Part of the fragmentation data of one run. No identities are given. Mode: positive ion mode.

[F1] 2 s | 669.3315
652.2870;1.00,
651.6375;0.36,
650.5783;0.07,
339.9605;0.31,
295.3083;0.96,
294.6833;0.09,
277.3052;0.11

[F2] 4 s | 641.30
624.4534;0.86,
623.8049;1.00,
622.7332;0.15,
621.5180;0.04,
611.3522;0.05,
610.3035;0.06,
605.3877;0.07,
596.5040;0.06,
595.6011;0.04,
587.6363;0.06,
583.4810;0.05,
580.2762;0.04,
569.4262;0.05,
567.0834;0.09,
554.5259;0.04,
552.5308;0.05,
542.3534;0.06,
537.0909;0.06,
529.4031;0.05,
496.8582;0.04,
484.5286;0.04,
476.4586;0.04,
456.0008;0.04,
434.0092;0.04,
425.9141;0.04,
411.0781;0.05,
340.0511;0.21,
320.2008;0.04,
275.8146;0.04,
249.2655;0.06,
240.9383;0.05

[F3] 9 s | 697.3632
685.1559;0.04,
680.3762;1.00,
679.1765;0.21,
676.9525;0.06,
663.4269;0.05,
634.6044;0.05,
623.5521;0.05,
611.2799;0.05,
606.5774;0.04,
567.5657;0.05,
564.2783;0.04,
557.2030;0.04,
512.5229;0.05,
469.0367;0.04,
411.2125;0.04,
397.0948;0.04,
340.0827;0.40,
324.2781;0.04,
323.2549;0.97,
305.1974;0.16,
282.0826;0.04,
223.1718;0.04,
209.1394;0.08,
196.9399;0.04,
194.9281;0.05,
181.0096;0.04

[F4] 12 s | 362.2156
350.1645;0.11,
345.1770;1.00,
344.3294;0.26,
326.6665;0.17,
318.9547;0.12,
318.0147;0.13,
316.9346;0.48,
315.1443;0.14,
306.9492;0.15,
306.2767;0.14,
302.9681;0.13,
301.9738;0.27,
300.9707;0.12,
299.1914;0.28,
287.1460;0.19,
286.1264;0.10,
285.0903;0.15,
281.2613;0.19,
267.0553;0.15,
263.9958;0.17,
232.1660;0.16,
229.0077;0.14,
227.2653;0.11,
202.1511;0.13,
188.0099;0.10,
177.1985;0.13,
157.1820;0.11,
144.0808;0.11,
142.9277;0.12,
128.8503;0.10,
123.0741;0.23,
121.9542;0.12,
108.9012;0.21,
100.9530;0.17,
99.0780;0.35,
93.0365;0.17

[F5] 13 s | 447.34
431.1027;0.17,
430.1836;0.15,
429.1747;0.12,
419.0069;0.04,
412.0296;0.04,
403.1767;0.05,
402.3382;0.04,
384.0344;0.06,
307.2140;0.42,
289.1454;1.00,
288.1727;0.09,
148.9734;0.08,
141.1158;0.84,
99.0893;0.19,
85.1144;0.26

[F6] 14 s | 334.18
319.9695;0.34,
317.2133;1.00,
316.1805;0.64,
304.1193;0.22,
299.2370;0.57,
296.0005;0.16,
289.9806;0.22,
289.1801;0.37,
287.1337;0.23,
284.8464;0.16,
276.1169;0.39,
274.0685;0.35,
262.1642;0.24,
257.8388;0.19,
247.2180;0.16,
245.1192;0.22,
230.1376;0.19,
214.9456;0.22,
199.1533;0.20,
195.8452;0.31,
188.0948;0.23,
181.1151;0.19,
169.1003;0.85,
167.0952;0.37,
165.1244;0.30,
155.1230;0.21,
153.0861;0.16,
148.9691;0.68,
127.1311;0.33,
117.0795;0.25,
113.0513;0.57,
109.1480;0.38,
101.0479;0.38,
99.1326;0.34,
97.0078;0.33,
81.1136;0.17

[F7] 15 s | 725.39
716.3427;0.10,
713.5787;0.05,
708.4686;0.55,
707.4816;0.36,
706.3575;0.13,
689.4948;0.06,
667.9669;0.09,
666.9789;0.07,
663.5421;0.05,
650.9155;0.06,
639.4600;0.06,
638.4124;0.07,
635.2427;0.07,
627.0739;0.06,
606.7140;0.09,
596.2448;0.06,
540.6467;0.11,
525.5695;0.07,
522.5660;0.08,
511.2488;0.06,
497.4369;0.07,
495.2687;0.06,
459.3890;0.06,
427.2905;0.06,
423.9832;0.05,
423.0545;0.05,
416.2984;0.07,
371.1630;0.08,
362.2302;0.06,
360.8672;0.11,
351.3705;1.00,
340.0752;0.15,
251.0901;0.06,
221.2352;0.11,
211.1441;0.06,
181.0808;0.11

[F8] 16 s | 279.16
224.7551;0.07,
172.1620;0.07,
149.0229;1.00,
109.9487;0.08,
109.1000;0.10,
107.9340;0.07

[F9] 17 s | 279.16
261.2239;0.25,
237.0351;0.05,
235.1067;0.04,
233.2202;0.04,
219.1157;0.04,
205.0944;1.00,
204.2319;0.04,
149.0208;0.30

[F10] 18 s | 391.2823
382.2062;0.07,
374.2306;0.10,
373.2280;0.27,
356.2820;0.04,
355.3000;0.04,
346.1668;0.07,
335.1203;0.06,
331.2994;0.04,
329.2993;0.05,
317.2085;0.06,
315.6956;0.06,
307.1856;0.05,
306.3726;0.04,
279.7610;0.06,
279.0901;0.95,
277.2783;0.05,
268.1409;0.04,
261.0247;0.21,
255.1612;0.04,
168.8416;0.05,
167.0456;0.27,
148.9789;1.00,
113.1208;0.36

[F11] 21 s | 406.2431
389.2179;0.67,
388.1264;0.59,
379.8582;0.15,
378.3940;0.19,
371.2986;0.45,
361.2373;0.45,
360.2358;0.19,
346.3643;0.10,
343.3071;0.84,
325.2361;0.19,
322.1273;0.13,
318.3567;0.14,
314.8279;0.13,
304.0682;0.14,
279.0732;0.10,
277.3201;0.12,
276.1606;1.00,
244.1554;0.10,
237.1279;0.13,
227.1525;0.11,
210.9778;0.22,
187.0206;0.26,
169.1917;0.17,
159.1646;0.10,
157.0146;0.23,
153.0251;0.15,
141.1192;0.16,
139.0945;0.17,
131.1417;0.12,
128.9046;0.14,
125.0676;0.11,
123.1499;0.21,
114.9431;0.16,
111.1129;0.15,
101.1338;0.17,
97.0525;0.31

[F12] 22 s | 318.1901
301.7522;0.08,
301.1337;1.00,
300.1970;0.14,
298.1198;0.05,
288.1913;0.06,
283.1496;0.11,
277.9039;0.05,
273.9843;0.06,
273.0986;0.73,
259.9712;0.06,
255.1301;0.47,
237.0376;0.05,
229.0379;0.05,
226.7488;0.05,
215.0389;0.18,
204.1010;0.05,
184.0503;0.07,
183.0535;0.11,
181.0341;0.13,
169.1349;0.10,
165.1598;0.08,
157.1507;0.17,
155.1765;0.08,
149.1602;0.05,
143.0679;0.07,
141.0078;0.06,
139.0569;0.05,
137.0744;0.06,
127.1390;0.07,
123.0213;0.19,
115.0685;0.09,
113.0061;0.24,
109.1114;0.16,
101.1274;0.15,
99.0146;0.25,
95.0759;0.09

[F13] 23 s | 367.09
350.0476;0.04,
349.2480;0.28,
340.0993;0.32,
331.2841;0.06,
308.9737;1.00,
293.2409;0.04

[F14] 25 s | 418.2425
402.3105;0.74,
401.2578;1.00,
377.1354;0.11,
374.3127;0.63,
363.2082;0.34,
359.3056;0.39,
357.0969;0.15,
356.2795;0.71,
355.1387;0.15,
344.0312;0.17,
343.2520;0.18,
338.1444;0.13,
314.1590;0.14,
310.1330;0.14,
309.3585;0.14,
298.0992;0.13,
293.3319;0.13,
289.1166;0.21,
283.0340;0.14,
275.1416;0.39,
267.0323;0.10,
266.1301;0.17,
265.2481;0.18,
259.2505;0.14,
252.2630;0.12,
247.2560;0.17,
233.1242;0.10,
223.9043;0.13,
197.0854;0.13,
196.0460;0.12,
191.0495;0.10,
168.0345;0.11,
138.9174;0.15,
111.0682;0.19,
97.0484;0.11,
92.0395;0.13

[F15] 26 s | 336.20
328.9389;0.14,
319.1589;0.88,
318.1520;1.00,
309.1632;0.19,
308.2620;0.26,
301.3434;0.20,
300.1181;0.19,
294.2833;0.14,
293.2223;0.20,
291.2910;0.33,
278.0738;0.16,
276.2549;0.16,
273.3051;0.25,
262.1597;0.19,
255.0047;0.30,
252.0971;0.27,
249.2841;0.12,
243.0904;0.17,
235.2611;0.11,
232.1221;0.11,
229.1790;0.13,
222.1621;0.16,
218.2472;0.28,
210.2386;0.28,
206.2355;0.31,
204.2017;0.27,
203.1167;0.12,
182.9692;0.39,
157.2006;0.19,
156.0287;0.12,
149.1182;0.27,
141.1384;0.24,
138.1459;0.15,
123.1106;0.31,
110.0035;0.17,
97.1330;0.23

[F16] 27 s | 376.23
359.9898;0.05,
359.1154;1.00,
358.1805;0.58,
341.1886;0.44,
340.0012;0.06,
331.0454;0.36,
317.1640;0.08,
316.2356;0.08,
313.1881;0.25,
302.1922;0.17,
300.9769;0.10,
299.1602;0.05,
297.1774;0.07,
295.2293;0.10,
293.2669;0.47,
291.2959;0.06,
279.1309;0.13,
275.1205;0.07,
271.1577;0.09,
262.3110;0.09,
246.0945;0.15,
216.1524;0.07,
215.2166;0.05,
211.0122;0.05,
209.1320;0.08,
203.2242;0.09,
189.1096;0.10,
180.9887;0.09,
169.1253;0.07,
157.1555;0.20,
151.1462;0.06,
127.1347;0.10,
112.9674;0.14,
109.1065;0.09,
99.0248;0.17,
97.1347;0.12

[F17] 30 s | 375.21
358.2187;0.50,
357.1107;0.67,
348.7863;0.07,
340.1429;0.10,
339.3119;0.10,
334.9544;0.13,
334.1311;0.07,
332.2304;0.10,
331.3287;0.13,
330.3366;0.24,
329.3487;0.06,
319.0915;0.08,
317.0107;0.29,
314.7776;0.07,
312.9802;0.07,
312.2936;0.12,
305.0558;0.07,
302.3410;0.34,
301.3094;0.18,
299.3658;0.11,
298.2756;0.13,
293.1479;1.00,
277.0716;0.09,
275.0778;0.07,
270.1880;0.26,
253.1219;0.09,
245.2275;0.09,
243.1478;0.07,
239.1554;0.06,
213.1353;0.06,
185.0687;0.10,
175.1443;0.08,
165.1798;0.10,
155.0727;0.06,
122.0911;0.08,
97.0627;0.10

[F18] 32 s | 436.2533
421.3895;0.11,
419.1646;0.57,
418.3195;0.47,
401.4408;0.15,
392.4692;0.24,
391.3104;1.00,
389.7920;0.10,
385.1692;0.09,
380.2418;0.10,
379.0409;0.13,
378.1179;0.08,
377.1216;0.18,
376.1289;0.13,
373.3705;0.09,
362.2469;0.17,
355.1667;0.10,
337.1649;0.15,
333.0508;0.08,
314.2562;0.10,
307.2280;0.08,
306.1853;0.18,
289.1686;0.10,
249.0363;0.09,
246.1579;0.08,
238.8620;0.08,
234.0655;0.09,
232.2444;0.14,
213.1614;0.08,
156.9492;0.13,
155.0935;0.13,
127.1201;0.14,
123.1250;0.16,
115.0922;0.09,
113.0749;0.13,
99.0763;0.10,
97.1270;0.08

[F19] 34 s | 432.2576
416.8300;0.16,
416.2161;0.98,
415.4078;0.65,
414.4271;0.17,
398.2375;0.26,
389.2616;0.21,
388.2818;1.00,
387.1934;0.39,
379.4515;0.14,
373.9978;0.13,
373.1880;0.39,
356.3969;0.15,
345.3123;0.33,
331.2102;0.24,
330.3813;0.16,
329.2393;0.19,
323.0285;0.25,
313.2279;0.40,
307.3210;0.18,
303.2346;0.31,
294.2640;0.19,
293.1076;0.27,
289.2063;0.37,
288.2371;0.19,
281.2224;0.13,
275.1874;0.49,
209.1820;0.28,
198.7944;0.17,
193.0891;0.13,
179.2157;0.17,
153.1238;0.14,
151.1261;0.13,
127.1372;0.27,
123.0812;0.14,
103.0687;0.19,
99.1185;0.35

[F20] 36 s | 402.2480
386.2334;0.45,
385.2053;1.00,
376.4129;0.08,
369.2672;0.07,
368.3754;0.22,
367.2762;0.13,
359.2903;0.10,
358.2476;0.21,
357.2948;0.20,
355.1977;0.09,
344.1498;0.09,
343.0821;0.16,
340.2806;0.21,
329.2803;0.17,
325.1526;0.07,
306.7763;0.08,
305.0412;0.13,
302.8297;0.06,
299.3172;0.09,
298.0081;0.20,
283.1812;0.19,
271.0794;0.22,
257.2770;0.06,
247.2437;0.10,
235.2209;0.07,
229.0207;0.09,
227.0239;0.06,
197.1209;0.10,
187.1507;0.09,
175.1369;0.08,
169.1351;0.06,
153.1178;0.07,
144.9683;0.06,
127.0547;0.14,
124.1290;0.09,
93.0223;0.07

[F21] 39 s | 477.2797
477.2859;0.10,
460.1460;0.79,
459.0932;1.00,
442.3371;0.22,
440.7861;0.26,
432.5303;0.23,
430.1497;0.10,
423.6758;0.12,
419.9672;0.10,
419.2061;0.16,
417.0498;0.13,
416.1777;0.11,
403.2256;0.26,
401.4065;0.13,
400.2159;0.10,
396.3252;0.10,
389.0332;0.10,
371.3532;0.09,
361.2295;0.14,
345.3799;0.11,
328.1883;0.10,
319.0976;0.16,
305.2799;0.12,
277.1332;0.12,
269.1796;0.11,
263.1006;0.12,
236.0289;0.10,
235.0879;0.14,
219.2317;0.11,
213.0342;0.12,
179.1207;0.22,
157.1508;0.11,
154.1990;0.12,
124.0119;0.12,
111.9764;0.12,
102.1315;0.10

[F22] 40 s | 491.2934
483.3496;0.14,
474.3027;0.46,
473.3025;1.00,
456.2474;0.38,
455.1690;0.25,
448.4525;0.10,
446.7751;0.32,
445.5422;0.15,
432.7206;0.09,
431.9474;0.10,
430.9837;0.15,
429.1727;0.13,
428.2848;0.17,
417.0461;0.18,
392.7707;0.26,
388.2447;0.13,
371.0932;0.26,
362.2154;0.20,
359.2645;0.15,
343.3953;0.23,
337.3019;0.27,
306.2335;0.14,
303.1915;0.12,
253.0429;0.12,
249.2489;0.10,
247.3017;0.10,
236.2311;0.09,
233.1668;0.13,
225.1716;0.10,
223.1059;0.10,
217.0609;0.15,
211.2313;0.21,
151.1395;0.12,
123.0436;0.12,
113.0913;0.10,
111.0468;0.12

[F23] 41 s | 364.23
355.6842;0.18,
347.1458;0.73,
346.2503;1.00,
329.1624;0.16,
328.2844;0.18,
321.1354;0.11,
319.3036;0.09,
307.1756;0.17,
305.3456;0.16,
303.2457;0.16,
301.2944;0.39,
288.0586;0.09,
274.0484;0.09,
265.9435;0.09,
263.2539;0.18,
258.3058;0.10,
251.1832;0.22,
249.1224;0.09,
248.1207;0.09,
247.1053;0.20,
243.1272;0.10,
231.0754;0.12,
229.1012;0.13,
222.1186;0.11,
211.0506;0.10,
210.1061;0.10,
204.1388;0.09,
191.2392;0.13,
169.1927;0.27,
165.1411;0.16,
160.1559;0.14,
157.0815;0.29,
145.0299;0.09,
115.0931;0.37,
113.1261;0.09,
101.1213;0.14

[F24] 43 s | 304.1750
287.0854;1.00,
286.0534;0.29,
276.2148;0.06,
269.1862;0.08,
261.1327;0.08,
259.7395;0.05,
258.8836;0.31,
249.3043;0.05,
246.8372;0.07,
244.9255;0.07,
244.1149;0.06,
241.9961;0.04,
241.1278;0.17,
230.0973;0.05,
229.1088;0.05,
215.0229;0.12,
199.0671;0.04,
185.1555;0.07,
183.1823;0.05,
169.1328;0.05,
159.0403;0.05,
157.0771;0.07,
154.9824;0.06,
127.1683;0.06,
123.0826;0.06,
121.0871;0.10,
115.1468;0.04,
113.0721;0.06,
111.1147;0.16,
109.1399;0.06,
101.0920;0.06,
97.0497;0.08

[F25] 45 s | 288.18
271.1935;0.65,
270.2526;0.16,
243.1492;0.07,
227.2315;0.21,
226.2515;0.04,
225.2137;0.09,
214.2615;0.05,
211.1609;0.05,
183.1576;0.06,
167.1911;0.06,
156.0962;0.05,
153.1419;0.10,
150.9850;0.05,
141.0929;0.06,
139.0381;0.07,
125.1043;0.14,
123.0927;0.21,
121.0948;0.08,
113.0344;0.06,
106.1126;1.00,
101.1394;0.06

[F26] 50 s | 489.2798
481.3500;0.16,
472.2655;0.91,
471.0943;1.00,
457.2617;0.14,
454.2278;0.45,
444.8609;0.19,
436.3326;0.14,
435.1887;0.16,
433.2302;0.18,
431.8299;0.27,
431.1102;0.36,
429.1801;0.20,
415.4179;0.38,
412.2144;0.15,
409.0446;0.15,
408.1415;0.12,
401.0711;0.17,
395.2779;0.12,
391.1367;0.25,
366.7024;0.11,
357.1139;0.19,
343.1223;0.13,
341.1109;0.12,
335.0774;0.14,
317.1520;0.42,
315.3715;0.22,
313.3236;0.15,
295.8201;0.14,
284.2384;0.20,
281.2299;0.20,
267.1295;0.19,
230.2271;0.11,
225.1596;0.22,
181.1198;0.23,
177.1116;0.13,
140.1825;0.14

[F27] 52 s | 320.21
303.1326;1.00,
302.1914;0.43,
296.8490;0.05,
285.1332;0.12,
278.9250;0.06,
276.8975;0.06,
275.2162;0.14,
263.0394;0.04,
261.0315;0.09,
259.9366;0.04,
257.1542;0.22,
243.2252;0.05,
239.2288;0.06,
235.2828;0.06,
229.1577;0.09,
215.2603;0.07,
208.2274;0.06,
207.1610;0.04,
195.1204;0.04,
187.0913;0.07,
185.1268;0.14,
183.2056;0.04,
181.1340;0.09,
179.1026;0.07,
171.0646;0.06,
167.0004;0.05,
159.1702;0.07,
156.9383;0.05,
143.1273;0.10,
137.0307;0.07,
127.1610;0.07,
113.0803;0.13,
101.1210;0.05,
99.0813;0.14,
97.0932;0.20,
71.0852;0.04

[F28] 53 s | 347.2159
332.0429;0.11,
331.2534;1.00,
330.2404;0.33,
313.2403;0.12,
312.2952;0.14,
306.9446;0.08,
303.2126;0.32,
299.0709;0.15,
297.2764;0.26,
290.1022;0.24,
289.0565;0.11,
285.2989;0.41,
267.1380;0.12,
261.3181;0.09,
251.1805;0.06,
246.3098;0.13,
239.7993;0.07,
233.9444;0.10,
225.0836;0.13,
217.9265;0.07,
211.2597;0.12,
207.0602;0.11,
195.1419;0.15,
176.9017;0.07,
173.0956;0.11,
155.1230;0.07,
151.1032;0.11,
149.0369;0.11,
145.1133;0.07,
138.1217;0.13,
136.9319;0.11,
130.0828;0.10,
125.0774;0.23,
107.0339;0.08,
101.0536;0.07,
99.0553;0.25

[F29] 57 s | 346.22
329.2163;1.00,
328.0930;0.08,
311.2384;0.16,
310.0265;0.04,
301.2515;0.12,
293.9032;0.05,
286.2372;0.07,
283.1190;0.20,
272.2843;0.12,
269.1234;0.05,
255.1624;0.05,
247.0293;0.05,
230.1732;0.08,
225.2161;0.11,
211.1583;0.11,
199.1588;0.06,
195.2191;0.04,
193.2223;0.05,
165.1313;0.06,
133.9996;0.05,
128.9478;0.04,
122.9744;0.08,
115.1195;0.05,
113.0362;0.07

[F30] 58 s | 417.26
400.9569;0.18,
400.1844;0.89,
399.1277;1.00,
382.1816;0.19,
381.3151;0.17,
375.9284;0.15,
373.3699;0.55,
371.4513;0.59,
370.0520;0.11,
361.3300;0.32,
358.0739;0.19,
356.9154;0.43,
355.1946;0.11,
354.3745;0.40,
332.9488;0.13,
323.1873;0.14,
319.1301;0.36,
313.1515;0.12,
297.2335;0.23,
287.2013;0.23,
283.0715;0.16,
277.3439;0.12,
267.1419;0.10,
261.0573;0.23,
251.2893;0.18,
242.0541;0.11,
213.2281;0.11,
212.0282;0.11,
211.1713;0.14,
207.0032;0.15,
198.9994;0.11,
155.1354;0.16,
144.8554;0.11,
139.0831;0.10,
123.0884;0.17,
121.0627;0.12

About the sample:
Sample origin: Homo sapiens
Mass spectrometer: LTQ Orbitrap Velos
Study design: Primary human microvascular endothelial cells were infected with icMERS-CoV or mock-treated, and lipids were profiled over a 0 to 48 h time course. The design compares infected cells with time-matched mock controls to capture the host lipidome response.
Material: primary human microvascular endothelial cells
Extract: MPLEx chloroform phase (lipids)
Treatment: icMERS-CoV infection
Time: 48 h
Method: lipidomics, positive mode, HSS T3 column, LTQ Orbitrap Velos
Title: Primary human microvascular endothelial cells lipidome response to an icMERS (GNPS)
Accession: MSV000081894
